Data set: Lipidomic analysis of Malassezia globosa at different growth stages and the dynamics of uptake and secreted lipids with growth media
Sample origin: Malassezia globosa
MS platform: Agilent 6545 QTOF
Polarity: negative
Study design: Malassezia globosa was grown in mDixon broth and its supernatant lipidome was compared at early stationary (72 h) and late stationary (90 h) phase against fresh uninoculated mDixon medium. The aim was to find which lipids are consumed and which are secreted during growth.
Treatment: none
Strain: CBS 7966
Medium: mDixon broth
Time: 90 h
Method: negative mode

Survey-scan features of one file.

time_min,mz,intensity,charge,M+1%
19.50,712.581,1.3e3,-,-
19.50,235.023,1.2e3,-,-
19.50,785.570,9.0e2,-,-
19.51,218.928,1.7e3,-,-
19.51,715.581,9.2e2,-,-
19.51,201.023,1.2e3,-,-
19.52,784.568,1.9e3,-,-
19.52,462.314,1.6e3,-,-
19.52,490.317,1.4e3,-,-
19.52,168.836,8.6e2,-,-
19.52,173.009,8.4e2,-,-
19.54,529.321,9.5e2,-,-
19.55,474.313,1.1e3,-,-
19.55,148.008,9.0e2,-,-
19.56,249.022,9.9e2,-,-
19.56,502.324,9.3e2,-,-
19.56,428.307,8.7e2,-,-
19.57,207.011,1.2e3,-,-
19.58,234.026,1.3e3,-,-
19.58,429.285,1.1e3,-,-
19.58,503.321,1.0e3,-,-
19.59,783.168,8.6e2,-,-
19.60,170.833,8.7e2,-,-
19.61,206.014,1.1e3,-,-
19.61,247.062,9.8e2,-,-
19.62,248.971,1.2e3,-,-
19.62,559.327,1.1e3,-,-
19.62,172.831,8.6e2,-,-
19.63,309.174,1.1e3,-,-
19.63,172.009,9.9e2,-,-
19.63,1451.340,9.8e2,-,-
19.64,174.024,9.3e2,-,-
19.64,220.027,9.4e2,-,-
19.64,218.031,8.8e2,-,-
19.66,235.023,1.0e3,-,-
19.66,189.023,9.5e2,-,-
19.67,1031.777,1.1e3,-,-
19.67,769.621,8.4e2,-,-
19.68,1032.784,8.5e2,-,-
19.70,1419.292,1.8e3,1,99
